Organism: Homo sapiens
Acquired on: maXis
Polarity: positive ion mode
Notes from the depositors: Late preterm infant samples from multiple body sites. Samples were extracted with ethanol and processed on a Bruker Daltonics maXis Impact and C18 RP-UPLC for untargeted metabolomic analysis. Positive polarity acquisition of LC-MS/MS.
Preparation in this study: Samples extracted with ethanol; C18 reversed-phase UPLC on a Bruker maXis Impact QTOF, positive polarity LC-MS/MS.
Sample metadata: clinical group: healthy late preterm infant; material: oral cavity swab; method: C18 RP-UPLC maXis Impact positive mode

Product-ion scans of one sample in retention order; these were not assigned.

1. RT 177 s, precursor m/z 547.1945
105.0336 3
233.0781 15
234.0829 2
337.0545 4
337.1042 100
338.0621 1
338.1065 22
339.1103 3
345.0634 1

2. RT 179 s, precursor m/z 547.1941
233.0767 18
234.0807 3
337.1037 100
338.1074 22
339.1111 3

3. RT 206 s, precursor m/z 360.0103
105.0344 71
163.0752 100
164.0796 15
197.0200 5

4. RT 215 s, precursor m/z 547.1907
105.0338 2
233.0790 14
234.0809 1
337.1041 100
338.1071 21
339.1105 4
494.0092 1

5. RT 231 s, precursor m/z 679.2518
243.0977 2
337.1042 52
338.1067 10
365.1359 100
366.1397 23
367.1426 4
391.0914 2
485.0764 2

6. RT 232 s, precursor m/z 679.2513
243.0973 3
337.0358 2
337.1044 52
338.1074 13
365.1345 100
366.1403 27
367.1381 1

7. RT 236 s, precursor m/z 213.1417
77.0400 13
84.9600 4
95.0495 12
105.0338 100
106.0383 9
129.0460 10
149.0586 36
150.0614 5

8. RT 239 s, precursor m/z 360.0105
105.0334 91
106.0372 6
163.0744 100
164.0771 12
179.0018 5
285.0655 7

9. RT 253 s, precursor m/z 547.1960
105.0339 1
233.0770 15
234.0819 2
337.1039 100
338.1075 18
339.1121 3

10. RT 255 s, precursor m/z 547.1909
149.0629 1
233.0769 12
234.0870 2
337.1037 100
338.1071 23
339.1146 2

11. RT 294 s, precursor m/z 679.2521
337.0526 2
337.1043 56
338.1093 13
339.1131 2
365.0534 3
365.1355 100
366.1402 19
367.1412 2
391.0871 2

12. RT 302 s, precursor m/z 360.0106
105.0336 64
163.0751 100
164.0798 11
215.0235 6
285.0621 5

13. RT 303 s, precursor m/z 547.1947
233.0793 16
337.1040 100
338.1062 25
339.1075 2

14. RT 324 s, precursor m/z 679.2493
243.1003 2
337.1047 45
338.1085 10
339.1133 3
365.1364 100
366.1385 20
367.1381 3
391.0907 2

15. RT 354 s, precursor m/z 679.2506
337.1047 45
338.1074 7
339.1119 2
365.0594 3
365.1354 100
366.1375 16
367.1407 4

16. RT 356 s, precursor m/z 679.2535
337.1055 47
338.1088 9
365.1356 100
366.1384 20
367.1440 3

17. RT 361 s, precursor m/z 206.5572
77.0395 9
81.0338 4
95.0488 17
105.0340 100
106.0465 7
117.0026 7
150.9829 23
151.9928 4
160.9926 15
168.9961 14
179.0020 33
197.0124 50

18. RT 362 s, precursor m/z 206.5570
77.0390 14
95.0498 14
102.9694 6
105.0344 100
106.0393 9
150.9842 19
160.9907 12
168.9950 14
179.0001 25
184.0061 6
197.0115 47
198.0188 5

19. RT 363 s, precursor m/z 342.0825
77.0400 4
105.0340 100
106.0358 8
149.0597 25
150.9821 6
163.0748 60
164.0776 5
168.9949 6
195.0112 6
212.9801 5
215.0222 7
230.9934 4
238.9966 8
283.0249 8

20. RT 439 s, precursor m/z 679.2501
184.0724 2
337.1049 47
338.1079 13
339.1133 2
365.0543 2
365.1358 100
366.1371 19
367.1390 2

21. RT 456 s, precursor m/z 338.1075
105.0347 66
331.2175 29
338.1096 100

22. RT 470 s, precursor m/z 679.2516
184.0769 4
337.1032 47
338.1090 12
365.1364 100
366.0787 2
366.1411 20
367.1438 2

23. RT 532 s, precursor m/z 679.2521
184.0728 2
243.0974 1
337.1053 47
338.1079 10
339.1127 2
365.1361 100
366.1385 25
367.1465 2

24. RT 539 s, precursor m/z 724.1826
117.0899 69
175.1308 62
337.1048 80
351.2246 60
380.2468 53
409.2664 81
438.2896 73
447.2928 71
467.3081 73
496.3283 100
542.4879 83
621.4155 87
666.4812 73
679.4531 57

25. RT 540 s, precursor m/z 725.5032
117.0916 20
337.1047 15
380.2460 12
409.2682 18
438.2891 18
447.2997 16
467.3076 16
496.3314 18
505.3331 18
542.4926 15
563.3769 12
666.4810 19
679.4614 15
725.5013 100

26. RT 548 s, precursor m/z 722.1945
117.0907 69
175.1337 44
184.0705 40
389.2497 39
409.2637 44
409.7705 45
438.2906 100
438.7895 39
447.2938 61
496.3359 47
505.3409 50
542.4874 38
554.3702 39
679.4597 46

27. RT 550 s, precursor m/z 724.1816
117.0900 66
157.1040 60
233.1742 71
351.2245 70
409.2666 83
438.2875 100
447.2895 99
467.3120 72
496.3329 54
505.3312 63
542.4906 79
621.4268 55
666.4859 82
679.4584 58

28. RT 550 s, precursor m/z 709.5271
99.0799 11
108.0857 32
115.0776 15
117.0914 29
137.1067 14
157.1240 11
166.1275 9
175.1331 23
184.0725 16
233.1753 21
337.1014 10
365.1359 100
366.1425 17
706.4918 12

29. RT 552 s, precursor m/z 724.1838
117.0916 59
175.1331 70
380.2475 60
389.2516 69
409.2659 68
438.2899 100
447.2911 69
467.3083 60
496.3315 54
505.3326 52
542.4915 82
621.4203 59
666.4860 70
679.4602 86

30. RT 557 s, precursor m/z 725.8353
117.0913 10
337.1062 17
389.2512 7
409.2672 6
438.2926 11
447.2933 9
467.3112 8
496.3315 6
505.3344 5
563.3789 6
621.4201 5
666.4846 5
679.4603 8
725.8351 100

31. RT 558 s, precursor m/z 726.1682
117.0910 10
175.1328 10
380.2428 9
389.2501 9
409.2682 11
438.2908 15
447.2921 13
467.3121 15
496.3325 11
505.3362 9
563.3757 11
621.4224 12
679.4625 10
726.1696 100

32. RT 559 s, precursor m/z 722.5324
117.0917 79
175.1314 68
389.2500 93
409.2667 100
438.2897 95
447.2913 95
467.3074 79
467.8115 71
496.3307 94
496.8331 79
525.3517 63
563.3781 76
621.4240 85
679.4638 79

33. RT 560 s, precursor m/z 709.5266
87.0446 20
99.0807 16
108.0858 49
115.0754 28
117.0915 47
137.1064 28
157.1231 13
166.1275 20
175.1327 37
184.0724 16
233.1757 29
365.1353 100
366.1402 29
447.2962 16

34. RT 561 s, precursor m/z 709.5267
99.0813 20
108.0861 46
115.0748 18
117.0895 40
137.1074 22
157.1237 19
166.1286 30
175.1326 46
233.1754 21
365.1360 100
366.1392 22
447.2947 15
505.3323 17
563.3734 16

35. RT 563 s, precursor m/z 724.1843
117.0906 100
175.1326 83
380.2447 69
409.2674 79
438.2913 65
447.2924 98
467.3116 99
467.8130 74
496.3316 90
505.3369 84
525.3520 70
563.3792 86
621.4178 79
679.4606 88

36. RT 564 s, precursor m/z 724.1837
117.0909 77
380.2462 65
389.2508 49
409.2695 47
438.2881 100
438.7909 55
447.2915 76
467.3114 79
496.3286 60
505.3341 53
525.3550 57
563.3787 53
621.4175 43
679.4619 64

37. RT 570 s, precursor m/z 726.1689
117.0913 12
175.1335 7
380.2486 10
389.2515 10
409.2666 13
438.2906 14
447.2908 11
467.3130 14
496.3293 12
496.8316 8
525.3536 9
621.4194 9
679.4627 8
726.1681 100

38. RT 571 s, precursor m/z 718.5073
117.0911 79
175.1329 70
380.2496 50
389.2497 58
409.2684 84
438.2885 80
447.2926 100
467.3091 66
496.3321 69
505.3341 65
525.3499 61
563.3772 60
621.4193 50
679.4630 54

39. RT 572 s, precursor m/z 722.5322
380.2460 65
389.2521 70
409.2683 79
409.7712 54
438.2868 84
447.2952 95
467.3078 100
496.3289 75
496.8319 54
505.3360 69
525.3490 56
563.3773 58
621.4177 68
679.4614 87

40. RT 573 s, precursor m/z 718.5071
117.0910 77
175.1328 73
380.2461 67
389.2505 56
409.2666 80
438.2886 87
447.2937 80
467.3097 72
467.8126 59
496.3278 60
505.3331 100
525.3513 58
563.3760 58
679.4621 60

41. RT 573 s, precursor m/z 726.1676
117.0910 9
380.2466 11
389.2504 7
409.2676 11
438.2901 15
447.2905 9
467.3117 13
467.8143 7
496.3322 10
505.3330 11
525.3503 11
621.4154 8
679.4583 10
726.1697 100

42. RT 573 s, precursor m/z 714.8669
108.0858 54
117.0911 100
175.1329 71
389.2473 58
409.2664 63
438.2896 58
447.2911 96
467.3084 67
496.3321 56
505.3353 65
525.3481 60
563.3775 58
621.4200 51
679.4590 49

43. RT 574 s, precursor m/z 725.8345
117.0914 5
351.2257 5
380.2477 5
389.2501 7
409.2683 7
438.2877 9
447.2936 8
467.3116 9
496.3290 7
505.3326 6
525.3517 8
621.4180 6
679.4555 7
725.8347 100

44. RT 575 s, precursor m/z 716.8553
117.0907 86
175.1325 81
186.1234 49
233.1746 47
380.2454 63
389.2513 54
409.2660 100
438.2868 82
447.2906 95
467.3095 80
496.3286 58
505.3317 77
563.3763 62
621.4164 73

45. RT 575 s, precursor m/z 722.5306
233.1743 52
380.2462 54
389.2490 85
409.2686 74
438.2888 86
438.7893 52
447.2924 77
467.3084 100
496.3290 68
505.3332 83
525.3511 55
563.3777 52
621.4208 58
679.4601 58

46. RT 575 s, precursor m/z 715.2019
115.0755 45
117.0907 100
157.1226 47
175.1332 52
389.2512 56
409.2704 48
438.2899 48
447.2928 93
467.3105 53
496.3318 41
505.3357 59
563.3762 60
621.4189 48
679.4576 55

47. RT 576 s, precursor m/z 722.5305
117.0912 69
389.2505 70
409.2682 79
438.2898 93
447.2938 100
467.3098 75
467.8078 58
496.3316 70
496.8312 54
505.3320 72
525.3508 55
563.3771 60
621.4182 77
679.4604 72

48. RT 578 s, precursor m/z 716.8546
117.0914 97
175.1323 90
380.2477 56
389.2503 71
409.2677 92
438.2881 94
438.7921 52
447.2942 94
467.3095 100
496.3311 70
505.3346 93
525.3506 62
563.3744 57
679.4598 61

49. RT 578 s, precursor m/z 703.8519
87.0434 7
99.0805 3
108.0861 7
115.0744 7
117.0909 15
124.9990 3
157.1227 6
175.1329 7
184.0730 100
185.0765 4
233.1751 4
337.1021 4
339.2891 4
365.1367 19

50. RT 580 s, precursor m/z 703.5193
87.0451 8
99.0814 5
108.0862 6
115.0759 7
117.0911 20
118.0946 3
157.1233 7
175.1320 15
184.0732 100
185.0747 4
233.1748 4
339.2894 3
365.1352 25
366.1426 4

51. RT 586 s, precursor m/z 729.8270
99.0827 2
115.0760 4
117.0921 6
175.1329 3
184.0737 4
337.1035 3
725.4931 2
725.8364 15
726.0581 2
726.1699 100
726.5030 71
726.8367 31
727.1696 9
727.5062 3

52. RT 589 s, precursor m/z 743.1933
115.0742 29
117.0906 28
184.0720 100
337.1029 33
380.2430 23
389.2493 30
409.2610 23
438.2885 24
496.3332 25
505.3360 35
525.3558 23
725.4958 23
725.8379 24
737.5040 28

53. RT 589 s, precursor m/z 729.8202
87.0463 3
117.0918 5
175.1334 4
233.1750 3
337.1034 3
563.3779 3
679.4724 3
725.8348 13
726.0884 3
726.1677 100
726.5052 64
726.8386 35
727.1729 14
727.5082 4

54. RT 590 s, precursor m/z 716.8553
117.0913 100
175.1309 46
380.2473 53
389.2514 49
409.2664 89
438.2883 63
447.2931 85
467.3110 64
467.8127 59
496.3298 51
505.3332 66
525.3522 45
621.4212 51
679.4598 51

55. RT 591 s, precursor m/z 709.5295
87.0453 12
108.0870 28
115.0762 15
117.0903 35
137.1077 14
157.1213 15
166.1258 22
175.1328 27
233.1758 22
365.1335 100
366.1393 16
447.2936 13
563.3765 11
679.4592 11

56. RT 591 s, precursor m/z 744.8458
175.1336 11
184.0727 15
380.2407 10
409.2645 11
438.2911 12
447.2916 12
467.3095 14
525.3503 11
621.4185 9
679.4462 9
725.5071 10
725.8335 9
737.5021 12
744.8478 100

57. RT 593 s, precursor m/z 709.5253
87.0436 15
99.0813 12
108.0868 34
115.0748 14
117.0907 30
137.1080 15
157.1229 19
166.1297 12
175.1339 27
186.1253 11
233.1756 14
365.1360 100
366.1384 23
621.4205 11

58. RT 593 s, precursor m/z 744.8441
99.0822 7
175.1318 14
184.0715 18
337.1040 8
409.7770 8
438.2875 12
447.2943 10
496.3288 9
505.3320 10
554.3763 9
679.4636 9
725.4992 9
737.5021 15
744.8474 100

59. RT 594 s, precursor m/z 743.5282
117.0907 71
184.0727 82
380.2500 48
409.2690 77
438.2918 100
447.2922 86
496.3340 48
505.3369 52
525.3552 48
554.3673 48
563.3707 51
621.4221 54
679.4620 87
737.5095 69

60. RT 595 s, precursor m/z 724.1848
117.0912 100
175.1332 60
380.2471 80
389.2495 67
409.2677 58
438.2853 81
438.7900 47
447.2944 60
467.3102 66
496.3304 60
505.3330 68
525.3515 55
563.3744 60
679.4617 69

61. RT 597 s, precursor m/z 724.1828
117.0906 100
157.1227 60
175.1322 64
233.1730 50
380.2482 54
389.2529 51
409.2687 78
438.2865 76
438.7938 52
447.2927 56
467.3105 81
496.3307 50
505.3375 59
621.4150 49

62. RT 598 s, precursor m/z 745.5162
117.0923 10
175.1330 9
389.2537 13
409.2666 15
438.2862 21
447.2917 10
467.3087 15
467.8085 11
496.3327 10
525.3516 12
554.3734 10
679.4614 10
737.5082 12
745.5166 100

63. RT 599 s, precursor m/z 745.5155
117.0912 14
184.0752 13
389.2524 13
409.2673 17
438.2886 21
447.2908 16
467.3069 18
496.3283 17
496.8356 12
505.3368 13
525.3508 18
679.4683 11
737.5012 13
745.5148 100

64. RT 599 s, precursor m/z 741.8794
117.0909 50
175.1328 55
380.2465 53
389.2493 50
409.2670 67
438.2885 82
438.7906 49
447.2916 74
467.3105 100
496.3286 88
496.8339 53
505.3332 59
525.3574 51
679.4668 60

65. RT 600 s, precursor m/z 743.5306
117.0917 89
175.1322 59
389.2479 53
409.2669 79
438.2881 100
447.2919 74
467.3076 70
496.3301 81
496.8319 55
505.3367 77
525.3506 62
621.4175 67
679.4614 71
737.4987 71

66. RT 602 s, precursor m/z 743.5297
117.0907 100
175.1323 75
389.2479 80
409.2686 67
438.2852 80
447.2924 87
467.3109 94
496.3315 94
505.3368 80
525.3525 67
563.3778 69
621.4166 65
679.4629 69
737.5002 95

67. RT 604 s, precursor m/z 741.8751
117.0904 76
175.1324 78
380.2477 53
389.2499 58
409.2679 63
438.2897 100
447.2923 82
467.3093 94
467.8128 70
496.3304 73
505.3374 64
554.3734 52
679.4616 54
737.5033 72

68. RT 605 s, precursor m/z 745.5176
380.2463 12
389.2506 9
409.2698 15
409.7688 9
438.2890 15
447.2927 11
467.3099 12
496.3308 17
496.8340 11
525.3543 10
621.4218 9
679.4619 13
737.5034 13
745.5159 100

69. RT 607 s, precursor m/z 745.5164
117.0912 9
380.2454 12
389.2511 12
409.2676 14
438.2871 18
447.2910 16
467.3093 15
496.3299 13
505.3347 11
525.3502 14
563.3780 9
679.4606 11
737.5026 11
745.5155 100

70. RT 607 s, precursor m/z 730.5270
87.0442 26
99.0807 35
108.0860 73
115.0756 37
117.0910 80
137.1067 47
157.1228 43
166.1280 39
175.1324 100
195.1502 39
233.1755 52
447.2955 33
505.3353 29
621.4183 27

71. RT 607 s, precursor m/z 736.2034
117.0908 92
175.1323 92
186.1240 57
233.1733 51
380.2460 54
409.2671 85
438.2876 100
447.2929 84
467.3099 85
496.3289 79
505.3369 71
525.3525 61
563.3771 53
679.4594 51

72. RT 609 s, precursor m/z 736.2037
117.0911 100
175.1323 76
233.1744 53
380.2474 50
389.2507 62
409.2691 57
438.2881 76
447.2942 85
467.3088 83
496.3313 85
505.3354 77
563.3760 51
621.4212 47
679.4627 51

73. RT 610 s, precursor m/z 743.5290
117.0909 87
175.1332 61
389.2517 61
409.2665 67
438.2892 100
447.2927 81
467.3099 69
496.3303 70
505.3334 80
525.3515 64
563.3804 77
621.4181 64
679.4579 86
737.5056 77

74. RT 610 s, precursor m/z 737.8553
117.0905 100
175.1329 78
233.1744 53
389.2498 60
409.2674 75
438.2903 94
447.2939 82
467.3103 81
496.3328 67
505.3329 70
525.3542 57
563.3762 54
621.4171 58
679.4612 67

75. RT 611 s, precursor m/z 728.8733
99.0799 25
108.0866 81
115.0755 39
117.0911 100
137.1074 46
157.1225 43
166.1269 28
175.1317 67
233.1735 43
563.3763 26
679.4603 24
725.4968 36
725.8350 51
726.1672 42

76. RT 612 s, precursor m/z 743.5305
117.0913 77
380.2456 68
389.2503 68
409.2660 76
438.2865 100
447.2935 87
467.3109 87
496.3296 89
505.3361 71
525.3519 68
563.3780 67
621.4173 68
679.4611 71
737.5029 78

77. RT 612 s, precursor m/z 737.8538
117.0915 100
175.1324 96
380.2463 58
389.2505 77
409.2682 75
438.2881 83
447.2939 93
467.3098 99
496.3315 96
505.3355 76
525.3486 55
563.3760 64
621.4186 56
679.4594 65

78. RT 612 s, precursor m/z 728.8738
99.0811 32
108.0861 100
115.0761 47
117.0907 90
137.1077 41
157.1225 42
166.1276 31
175.1333 69
186.1238 31
233.1746 47
291.2145 28
563.3767 27
725.8342 51
726.1701 39

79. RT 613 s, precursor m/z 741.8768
117.0916 91
380.2460 58
389.2508 57
409.2664 80
438.2890 100
438.7901 54
447.2917 82
467.3087 72
496.3329 88
505.3362 66
525.3522 57
563.3750 55
679.4579 62
737.5023 70

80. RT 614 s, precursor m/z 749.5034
117.0913 6
174.0740 3
175.1328 4
563.3748 4
679.4668 5
737.5087 3
745.1937 4
745.5201 23
745.8507 100
746.1860 53
746.5194 20
746.8558 6
747.1885 3
749.5051 3

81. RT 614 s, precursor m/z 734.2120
108.0862 54
117.0911 100
157.1221 43
175.1326 78
233.1750 43
389.2513 53
409.2646 44
438.2867 46
447.2934 79
467.3095 47
496.3289 44
505.3351 68
563.3776 44
621.4176 47

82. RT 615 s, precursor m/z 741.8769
117.0912 73
175.1331 62
409.2682 83
438.2875 95
447.2928 94
467.3095 95
467.8127 62
496.3313 100
496.8312 66
505.3353 66
525.3517 85
563.3764 63
679.4637 69
737.5023 71

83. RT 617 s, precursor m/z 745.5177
117.0905 11
380.2453 10
389.2515 10
409.2673 13
438.2889 18
447.2921 12
467.3091 16
467.8130 9
496.3318 14
505.3340 9
525.3511 12
679.4615 11
737.5044 12
745.5178 100

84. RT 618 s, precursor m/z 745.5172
117.0910 10
380.2468 10
389.2516 11
409.2664 13
438.2882 16
447.2920 12
467.3079 15
496.3282 11
505.3353 10
525.3535 8
621.4191 8
679.4601 10
737.5002 11
745.5157 100

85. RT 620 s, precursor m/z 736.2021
117.0904 96
175.1328 70
186.1233 51
233.1738 48
380.2475 54
389.2499 59
409.2682 75
438.2890 100
447.2922 92
467.3102 79
496.3310 68
505.3334 65
563.3757 53
679.4584 55

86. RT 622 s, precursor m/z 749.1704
115.0740 1
117.0919 2
157.1238 2
175.1311 2
203.0940 2
232.1147 2
621.4136 2
737.5055 3
745.1831 16
745.5153 100
745.8513 66
746.1843 33
746.5178 9
746.8518 2

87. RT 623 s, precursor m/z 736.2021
117.0912 100
175.1323 73
233.1732 39
380.2454 52
389.2498 57
409.2659 71
438.2892 76
447.2934 74
467.3081 73
496.3310 56
505.3346 62
525.3495 44
563.3776 42
621.4190 43

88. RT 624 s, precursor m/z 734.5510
115.0752 47
117.0910 100
175.1319 69
380.2456 54
389.2497 53
409.2693 64
438.2884 69
447.2921 97
467.3067 56
496.3307 57
505.3340 62
525.3514 48
563.3731 48
621.4167 62

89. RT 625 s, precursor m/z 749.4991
117.0910 4
175.1318 6
249.0644 3
365.1447 4
563.3773 3
621.4249 5
679.4548 4
737.5053 4
745.1877 3
745.5143 22
745.8500 100
746.1851 43
746.5177 18
746.8531 5

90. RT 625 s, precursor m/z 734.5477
117.0914 100
175.1332 84
233.1735 47
380.2448 41
389.2521 58
409.2652 54
438.2875 61
447.2917 78
467.3079 60
496.3318 53
505.3351 64
563.3781 42
621.4152 50
679.4631 54

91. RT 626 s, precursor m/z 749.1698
117.0908 3
157.1222 2
175.1331 3
232.1147 2
563.3742 2
621.4193 2
737.4941 3
744.8452 2
745.1797 15
745.5160 100
745.8502 71
746.1871 30
746.5189 11
746.8553 4
